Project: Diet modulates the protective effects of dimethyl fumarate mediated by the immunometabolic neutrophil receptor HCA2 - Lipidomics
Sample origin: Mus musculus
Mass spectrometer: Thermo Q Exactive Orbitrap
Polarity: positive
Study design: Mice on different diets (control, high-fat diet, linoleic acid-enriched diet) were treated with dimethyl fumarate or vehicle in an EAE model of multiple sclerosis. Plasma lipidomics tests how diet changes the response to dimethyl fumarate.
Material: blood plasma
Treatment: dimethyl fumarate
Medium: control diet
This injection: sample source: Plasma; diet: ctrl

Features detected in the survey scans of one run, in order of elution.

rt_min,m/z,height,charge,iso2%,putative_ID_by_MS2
10.47,1616.1588,1.6e7,1,-,
10.47,627.5343,1.3e7,1,-,
10.47,1468.1285,1.2e7,1,-,
10.52,1594.1764,7.0e7,1,-,
10.52,1494.1456,5.0e7,1,40,
10.52,1516.1262,1.1e7,1,63,
10.57,760.5853,3.5e9,1,12,C42H82NO8P [M+H]+
10.57,1520.1624,3.0e8,1,48,
10.63,782.5656,1.2e8,1,-,C42H82NNaO8P+
10.63,1542.1432,5.9e7,1,51,
10.63,1542.6461,1.4e7,1,-,
10.63,1162.3559,1.1e7,2,-,
10.69,1546.1756,3.8e7,1,49,
10.73,1570.1770,1.4e8,1,53,
10.73,1592.1581,2.7e7,1,-,
10.73,684.2030,2.1e7,1,48,
10.73,783.6368,1.8e7,1,-,C45H87N2O6P [M+H]+
10.80,792.5558,1.1e7,1,-,C45H79NO8P+
10.80,757.6235,1.0e7,1,-,SM 38:2;O2; C43H85N2O6P [M+H]+
10.85,810.6010,5.6e9,1,14,C46H84NO8P [M+H]+
10.85,1620.1940,5.9e8,1,55,
10.85,1647.6542,2.3e7,-,-,
10.91,2451.7684,1.1e7,2,-,
10.91,1631.1809,1.0e7,2,-,
10.95,836.6139,1.2e8,1,14,
10.95,832.5804,1.1e8,1,-,C46H84NO8P [M+Na]+
10.95,1642.1738,5.5e7,1,65,
10.95,1642.6769,2.1e7,2,-,
10.95,1645.1879,1.6e7,1,-,
10.95,1237.3788,1.2e7,2,-,
11.01,1618.1754,1.7e7,1,-,
11.07,1596.1901,1.6e8,1,62,
11.07,809.6523,2.7e7,-,-,
11.11,786.5259,4.0e7,1,16,
11.11,786.5414,3.3e7,1,19,
11.11,786.5037,1.6e7,1,-,
11.17,786.6015,6.6e9,1,14,PC 36:2; C44H84NO8P [M+H]+
11.17,1572.1946,8.1e8,1,53,
11.17,2357.7876,1.6e7,1,-,
11.17,2358.2858,1.2e7,2,-,
11.22,2379.7709,1.7e7,2,-,
11.22,1190.3912,9.8e6,2,-,
11.27,818.6038,2.8e7,1,-,
11.27,1594.6760,2.3e7,1,-,
11.27,1986.9697,1.2e7,2,-,
11.32,1594.1754,6.5e7,1,-,
11.32,768.5556,4.3e7,1,14,
11.32,1554.1470,2.7e7,1,48,
11.32,627.5345,1.6e7,1,12,
11.32,1201.3810,1.3e7,2,-,
11.40,808.5817,1.3e8,1,-,
11.45,876.5699,1.8e7,1,13,
11.50,848.6164,2.5e7,1,16,C49H87NO8P+
11.50,832.5819,1.1e7,1,-,C46H84NO8P [M+Na]+
11.61,796.6215,4.9e7,1,14,
11.61,718.5754,1.5e7,1,-,C40H80NO7P [M+H]+
11.61,748.5864,1.1e7,1,12,C41H82NO8P [M+H]+
11.65,822.6355,2.9e7,1,8,PC O-40:5; C48H88NO7P [M+H]+
11.65,744.5550,2.4e7,1,11,
11.65,603.5352,1.2e7,1,-,
11.65,862.6318,1.1e7,1,-,C50H88NO8P [M+H]+
11.71,836.6149,1.3e8,1,18,
11.71,858.5983,1.7e7,1,20,
11.71,744.5907,1.4e7,1,-,
11.77,812.6174,7.2e8,1,14,C46H87NO8P+
11.77,834.5979,9.2e7,1,-,C46H86NNaO8P+
11.77,774.6021,5.6e7,1,12,
11.77,820.6210,5.0e7,1,-,
11.77,1624.2263,1.5e7,1,53,
11.77,1646.2076,1.3e7,1,81,
11.82,776.5601,3.6e7,1,14,C45H79NO7P+
11.82,902.5861,1.3e7,1,18,
11.94,720.5914,7.9e7,1,11,
11.94,794.6070,2.8e7,1,-,C46H84NO7P [M+H]+
11.94,742.5737,1.3e7,1,-,
12.03,746.6074,1.3e8,1,13,
12.03,768.5891,2.2e7,1,-,
12.08,824.6166,7.3e7,1,14,C47H86NO8P [M+H]+
12.08,846.5987,1.3e7,1,-,C47H86NNaO8P+
12.26,778.5762,1.9e7,1,14,C45H81NO7P+
12.30,665.5124,1.2e7,1,11,
12.42,800.6167,1.6e8,1,14,C45H86NO8P [M+H]+
12.42,796.6223,8.4e7,1,15,
12.42,838.6316,6.6e7,1,17,
12.42,1482.9058,4.5e7,1,39,
12.42,752.5596,3.0e7,1,12,
12.42,822.5980,2.8e7,1,-,C45H86NNaO8P+
12.42,1499.9320,2.2e7,1,40,
12.42,1504.8864,2.1e7,1,39,
12.42,818.6030,1.6e7,1,-,
12.47,860.6138,1.2e7,1,-,
12.52,758.2230,7.5e7,1,60,
12.65,785.6537,3.3e7,1,14,C45H90N2O6P+
12.65,807.6345,1.0e7,1,15,C45H89N2NaO6P+
12.70,1456.8898,2.7e7,1,36,
12.70,1478.8710,1.3e7,1,36,
12.70,1473.9163,1.2e7,1,39,
12.76,762.6016,2.2e8,1,12,C42H85NO8P+
12.76,784.5832,4.2e7,1,-,C42H84NNaO8P+
12.76,759.6386,3.6e7,1,13,C43H87N2O6P [M+H]+
12.76,615.4960,1.4e7,1,-,
12.76,781.6204,9.9e6,1,12,C43H87N2O6P [M+Na]+
12.81,772.6219,5.0e7,1,13,PC O-36:2; C44H86NO7P [M+H]+
12.81,641.5115,1.3e7,1,10,
12.85,810.5978,1.2e8,1,-,C44H86NNaO8P+
12.85,754.5751,1.5e7,1,12,
12.85,1429.1203,1.1e7,1,49,
12.90,788.6170,8.9e8,1,13,C44H86NO8P [M+H]+
12.90,1576.2247,2.5e7,1,53,
12.90,1598.2065,2.1e7,1,34,
12.96,811.6675,3.3e8,1,15,C47H92N2O6P+
12.96,833.6496,6.4e7,1,14,C47H91N2O6P [M+Na]+
12.96,1621.2596,1.9e7,1,52,
13.02,878.5855,1.5e7,1,14,
13.27,814.6324,7.1e7,1,14,PC 38:2; C46H88NO8P [M+H]+
13.27,838.6314,2.8e7,1,19,
13.27,836.6141,1.7e7,1,-,
13.27,807.6359,1.4e7,1,13,C45H89N2NaO6P+
13.32,610.5401,6.0e7,1,8,
13.32,785.6550,4.4e7,1,14,
13.32,1198.0920,1.7e7,1,31,
13.32,570.5475,1.2e7,1,7,
13.80,846.6378,1.4e7,1,-,C50H88NO7P [M+H]+
13.85,799.6705,3.6e7,1,14,C46H92N2O6P+
13.85,1470.9074,1.5e7,1,37,
13.85,821.6512,1.1e7,1,13,C46H91N2O6P [M+Na]+
14.23,804.5912,1.0e7,1,13,C47H83NO7P+
14.27,832.2409,3.3e7,1,71,
14.31,848.6520,1.5e7,1,-,
14.43,548.5033,3.2e8,1,8,
14.43,475.4140,6.7e7,1,6,
14.43,553.4575,5.5e7,1,7,
14.43,419.3511,3.0e7,1,4,C27H47O3+
14.52,799.6685,3.4e7,1,12,SM 41:2;O2; C46H91N2O6P [M+H]+
14.57,617.5114,1.2e7,1,8,
14.61,806.6055,1.4e7,1,14,
14.65,643.5273,1.8e7,1,-,C39H72O5 [M+Na]+
14.74,774.6362,1.2e7,1,12,PC O-36:1; C44H88NO7P [M+H]+
14.77,824.6495,4.4e7,1,21,
14.77,780.5887,1.8e7,1,-,C45H83NO7P+
14.77,903.6517,1.4e7,1,14,
14.82,813.6833,1.3e9,1,15,
14.82,835.6633,1.9e8,1,15,C47H93N2NaO6P+
14.82,1648.3393,7.7e7,1,54,
14.82,1626.3582,4.6e7,1,55,
14.82,1242.0017,1.2e7,2,-,
14.86,1484.9167,2.7e7,1,38,
14.86,1501.9437,1.3e7,1,37,
14.97,772.2729,1.5e7,1,54,
15.02,790.6315,4.9e7,1,13,PC 36:0; C44H88NO8P [M+H]+
15.02,816.6463,2.0e7,1,15,PC 38:1; C46H90NO8P [M+H]+
15.07,787.6693,2.4e8,1,13,
15.12,809.6503,6.4e7,1,14,
15.12,782.6065,1.7e7,1,14,
15.16,800.6523,2.1e7,1,14,
15.21,832.6632,3.0e7,1,15,
15.21,792.6715,1.1e7,1,16,
15.43,806.6495,1.9e7,1,14,
15.54,815.6967,1.3e7,1,9,
15.62,647.4601,2.6e7,1,11,
16.03,801.6850,1.6e8,1,14,
16.03,823.6654,4.7e7,1,14,
16.11,846.2925,1.1e7,1,69,
16.22,820.6647,1.2e7,1,15,
16.53,670.6109,2.5e7,1,11,
16.53,630.6184,1.1e7,1,11,Cer 42:2;O2; C42H81NO3 [M+H-H2O]+
16.76,815.6995,2.7e8,1,15,C47H96N2O6P+
16.76,837.6799,8.4e7,1,14,
16.76,905.6681,1.2e7,1,14,
16.92,834.6786,1.9e7,1,17,
17.36,658.6118,1.3e7,1,11,
17.96,672.6258,2.8e7,1,11,
17.96,632.6334,1.4e7,1,11,Cer 42:1;O2; C42H83NO3 [M+H-H2O]+
18.24,940.7392,1.1e7,1,24,C61H98NO6+
18.37,817.6090,5.3e7,1,18,
18.37,812.6542,3.1e7,1,18,
18.37,795.6277,2.4e7,1,19,
18.56,966.7531,8.0e7,1,25,
18.56,971.7073,4.7e7,1,26,
18.56,916.7378,1.7e7,1,23,
18.56,1016.7671,1.6e7,1,30,C67H98O6 [M+NH4]+
18.56,921.6926,1.1e7,1,20,
18.60,1021.7228,1.0e7,1,27,C67H98NaO6+
18.85,992.7670,2.8e8,1,27,
18.85,942.7520,2.2e8,1,24,C61H96O6 [M+NH4]+
18.85,997.7215,9.3e7,1,25,
18.85,947.7067,7.7e7,1,24,
18.85,1013.6949,1.0e7,1,45,
19.00,897.6924,1.0e7,1,-,
19.11,918.7529,1.8e8,1,-,
19.15,968.7687,6.1e8,1,25,TG 60:12; C63H98O6 [M+NH4]+
19.15,973.7227,1.6e8,1,25,
19.15,989.6960,1.4e7,1,36,
19.15,1924.4562,1.1e7,1,102,
19.22,892.7371,2.3e7,1,-,C57H98NO6+
19.27,923.7078,5.6e7,1,21,C59H96NaO6+
19.27,873.6923,1.2e7,1,-,
19.35,899.7080,5.0e7,1,-,
19.35,1020.7985,3.1e7,1,32,
19.40,944.7688,8.4e8,1,23,TG 58:10; C61H98O6 [M+NH4]+
19.40,949.7228,1.8e8,1,23,
19.40,894.7531,1.8e8,1,-,
19.40,1876.4569,1.8e7,1,85,
19.40,965.6962,1.2e7,1,34,
19.40,599.5017,1.1e7,1,-,
19.48,994.7835,2.2e8,1,-,C65H104NO6+
19.53,999.7383,5.0e7,1,-,C65H100O6 [M+Na]+
19.53,868.7373,3.5e7,1,-,
19.64,925.7238,1.4e8,1,22,
19.64,1828.4571,1.5e7,1,-,
19.64,941.6976,9.8e6,1,-,
19.69,996.7956,6.1e7,-,-,C65H106NO6+
19.69,1002.7571,1.1e7,1,-,
19.73,975.7390,9.3e7,1,25,
19.78,970.7844,4.8e8,1,26,C63H104NO6+
19.78,844.7378,7.1e7,1,19,TG 50:4; C53H94O6 [M+NH4]+
19.78,875.7086,5.9e7,1,-,
19.78,849.6930,1.7e7,1,16,C53H94NaO6+
19.78,573.4865,1.3e7,1,-,
19.87,901.7237,1.7e8,1,-,
19.87,599.5023,5.9e7,1,-,
19.87,1780.4553,2.4e7,1,64,
19.92,896.7694,8.8e8,1,20,
19.92,1022.8153,3.3e7,1,-,
19.92,879.7428,2.0e7,1,22,C57H98O6 [M+H]+
19.96,1804.4568,1.7e7,1,-,
19.96,597.4866,1.5e7,1,-,
19.96,1799.5033,1.3e7,1,-,
19.99,946.7842,1.3e9,1,-,
19.99,920.7696,1.3e9,1,-,
19.99,870.7537,3.8e8,1,20,TG 52:5; C55H96O6 [M+NH4]+
19.99,925.7239,1.3e8,1,-,
19.99,951.7387,1.2e8,1,-,
19.99,997.8028,4.5e7,-,-,
19.99,647.5022,1.7e7,1,-,
19.99,1854.4700,1.6e7,1,100,
19.99,1849.5197,1.5e7,1,84,
19.99,853.7270,1.2e7,1,-,
20.08,858.7538,3.1e7,1,20,TG 51:4; C54H96O6 [M+NH4]+
20.13,884.7697,2.5e7,1,-,
20.13,978.7583,1.2e7,-,-,
20.17,927.7388,1.5e8,1,22,
20.17,973.8028,7.4e7,-,-,
20.17,998.8150,5.4e7,1,-,TG 62:11; C65H104O6 [M+NH4]+
20.17,1806.4728,2.6e7,1,77,
20.17,1832.4875,1.9e7,1,93,
20.17,1827.5345,1.3e7,1,-,
20.17,908.7689,1.1e7,-,-,C58H102NO6+
20.17,625.5183,1.1e7,-,-,
20.22,922.7847,1.2e9,1,-,TG 56:7; C59H100O6 [M+NH4]+
20.22,896.7701,7.7e8,-,-,
20.22,1801.5205,1.7e7,1,-,
20.22,623.5025,1.6e7,1,-,
20.26,851.7090,5.9e7,1,18,C53H96O6 [M+Na]+
20.26,820.7381,2.9e7,1,16,TG 48:2; C51H94O6 [M+NH4]+
20.26,1756.4575,1.6e7,1,-,
20.26,934.7839,1.5e7,1,-,C60H100O6 [M+NH4]+
20.26,1751.5053,1.0e7,1,-,
20.31,846.7540,3.4e8,1,18,TG 50:3; C53H96O6 [M+NH4]+
20.31,573.4868,2.7e7,1,-,
20.31,549.4869,1.3e7,1,-,C35H65O4+
20.31,1024.8308,1.3e7,1,-,
20.31,1706.4420,1.0e7,1,-,
20.36,898.7846,2.0e9,1,21,
20.36,575.5026,2.0e8,1,-,C37H67O4+
20.36,903.7395,1.2e8,1,-,
20.36,601.5182,1.1e8,1,-,
20.36,974.8147,9.4e7,1,-,C63H108NO6+
20.36,1753.5194,7.9e7,1,69,
20.36,1727.5045,6.4e7,1,77,
20.36,1732.4587,5.4e7,1,78,
20.36,1758.4730,5.2e7,1,77,
20.36,881.7582,3.2e7,1,24,
20.36,872.6824,2.0e7,1,-,
20.36,872.7001,1.7e7,-,-,
20.40,872.7703,3.0e9,1,20,
20.40,877.7245,1.8e8,1,20,
20.40,599.5025,1.5e8,1,-,
20.40,855.7435,6.5e7,1,19,
20.45,948.7999,6.4e8,1,-,
20.45,1809.4924,2.4e7,1,-,
20.45,1777.5195,1.8e7,1,-,
20.45,1803.5329,1.8e7,1,92,
20.45,1782.4639,1.7e7,1,-,
20.45,910.7838,1.4e7,1,-,C58H104NO6+
20.45,649.5178,1.3e7,1,-,
20.45,1829.5470,1.1e7,1,-,
20.45,1835.5063,1.0e7,-,-,
20.49,953.7549,4.4e7,1,-,
20.53,860.7702,7.0e7,1,19,TG 51:3; C54H98O6 [M+NH4]+
20.53,1000.8308,1.9e7,1,-,C65H110NO6+
20.53,865.7255,1.2e7,1,16,
20.53,979.7702,1.1e7,1,-,
20.58,929.7545,1.1e8,1,-,
20.58,886.7856,5.3e7,1,20,TG 53:4; C56H100O6 [M+NH4]+
20.58,1811.5061,2.0e7,1,-,
20.58,1806.5533,1.6e7,1,-,
20.58,1836.5156,1.4e7,1,72,
20.58,1831.5603,1.1e7,1,71,
20.63,924.7993,7.9e8,1,-,TG 56:6; C59H102O6 [M+NH4]+
20.63,950.8127,2.1e8,1,-,
20.63,1741.5169,1.8e7,1,62,
20.63,625.5184,1.5e7,1,-,
20.63,912.7996,1.4e7,1,-,TG 55:5; C58H102O6 [M+NH4]+
20.63,1077.9280,1.2e7,1,-,
20.68,829.7985,1.5e9,1,16,
20.68,570.5467,2.7e8,1,8,
20.68,834.7528,1.5e8,1,15,TG 49:2; C52H96O6 [M+NH4]+
20.68,828.7927,9.8e7,-,-,
20.68,976.8310,7.6e7,1,-,
20.68,523.4717,7.6e7,1,-,C33H64O5 [M+H-H2O]+
20.68,822.7551,3.2e7,1,18,TG 48:1; C51H96O6 [M+NH4]+
20.68,1712.5673,2.1e7,1,-,
20.68,1717.5167,2.1e7,1,50,
20.68,569.5404,1.9e7,-,-,
20.68,549.4874,1.9e7,1,-,C35H65O4+
20.68,1665.4884,1.5e7,1,61,
20.68,1660.5336,1.5e7,1,-,
20.68,936.7993,1.2e7,1,-,TG 57:7; C60H102O6 [M+NH4]+
20.72,603.5342,7.7e7,1,-,
20.72,1686.5515,5.5e7,1,72,
20.72,1691.5042,3.0e7,1,68,
20.72,1782.5557,1.3e7,-,-,
20.76,874.7867,3.7e9,1,19,
20.76,900.8008,1.9e9,1,21,
20.76,848.7704,4.7e8,1,18,TG 50:2; C53H98O6 [M+NH4]+
20.76,601.5187,3.0e8,1,-,
20.76,575.5031,2.0e8,1,-,C37H67O4+
20.76,879.7405,2.0e8,1,19,C55H100O6 [M+Na]+
20.76,577.5189,1.6e8,1,8,
20.76,1731.5374,1.2e8,1,79,
20.76,1757.5521,9.8e7,1,74,
20.76,1736.4907,7.3e7,1,73,
20.76,1762.5054,4.9e7,1,88,
20.76,857.7596,3.4e7,1,-,
20.76,1705.5222,3.3e7,1,70,
20.76,1783.5662,3.0e7,1,66,
20.76,1710.4752,2.1e7,1,57,
20.76,551.5031,2.1e7,1,-,
20.76,875.7191,1.5e7,-,-,
20.81,853.7251,2.8e7,1,-,C53H98O6 [M+Na]+
20.81,1788.5201,1.9e7,1,73,
20.81,883.7742,1.6e7,1,28,
20.85,905.7554,1.1e8,1,-,
20.85,599.5028,1.2e7,1,-,
20.90,926.8157,3.4e8,1,-,TG 56:5; C59H104O6 [M+NH4]+
20.90,688.6026,7.6e7,1,-,CE 20:5; C47H74O2 [M+NH4]+
20.94,952.8309,1.3e8,1,-,
20.94,888.8011,1.0e8,1,20,
20.94,862.7863,5.3e7,1,19,
20.94,931.7711,4.9e7,1,-,
20.94,978.8458,4.0e7,1,26,TG 60:7; C63H108O6 [M+NH4]+
20.94,957.7870,2.2e7,1,20,
20.94,893.7568,2.0e7,1,-,
20.94,836.7701,1.5e7,1,-,TG 49:1; C52H98O6 [M+NH4]+
20.94,867.7409,1.1e7,1,-,
20.99,719.5727,3.2e8,1,14,
20.99,1416.1546,4.9e7,1,61,
20.99,914.8161,3.2e7,1,-,TG 55:4; C58H104O6 [M+NH4]+
20.99,1400.2059,1.4e7,-,-,
21.03,714.6185,1.6e9,1,15,CE 22:6; C49H76O2 [M+NH4]+
21.03,1411.2030,4.3e8,1,60,
21.03,697.5918,4.3e7,1,16,
21.08,876.8021,2.3e9,1,20,TG 52:2; C55H102O6 [M+NH4]+
21.08,902.8164,1.2e9,1,21,
21.08,850.7861,4.2e8,1,18,
21.08,577.5186,2.7e8,1,8,
21.08,603.5342,2.2e8,1,11,
21.08,881.7559,2.0e8,1,18,
21.08,1573.3852,4.0e7,1,-,
21.08,1578.3401,3.0e7,1,67,
21.08,1735.5682,2.8e7,-,-,
21.08,1740.5228,2.5e7,1,-,
21.08,1766.5369,1.9e7,1,-,
21.08,1600.4043,1.1e7,1,-,
21.08,1604.3568,9.8e6,1,72,
21.12,928.8305,2.9e8,1,22,
21.12,907.7711,1.1e8,1,22,
21.12,1361.1871,5.0e7,-,-,
21.12,824.7698,4.8e7,1,-,
21.12,551.5031,3.2e7,1,7,C35H67O4+
21.12,855.7413,3.2e7,1,-,
21.12,933.7849,2.4e7,1,21,
21.12,629.5500,1.5e7,1,-,
21.12,602.5223,1.1e7,-,-,
21.12,1079.9450,9.8e6,1,31,
21.17,1337.1879,9.7e7,1,-,
21.17,664.6027,8.8e7,1,-,CE 18:3; C45H74O2 [M+NH4]+
21.17,728.6336,6.2e7,1,-,
21.17,954.8426,3.7e7,1,-,
21.17,1387.2017,3.5e7,-,-,
21.17,1401.2172,1.1e7,1,-,
21.26,690.6186,2.5e9,1,13,CE 20:4; C47H76O2 [M+NH4]+
21.26,369.3512,1.9e9,1,4,
21.26,1363.2050,1.9e9,1,53,
21.26,673.5917,9.1e7,1,13,
21.26,2035.7849,5.3e7,1,-,
21.26,1041.9356,4.9e7,1,33,
21.26,890.8169,2.3e7,1,-,
21.26,287.2728,1.2e7,-,-,
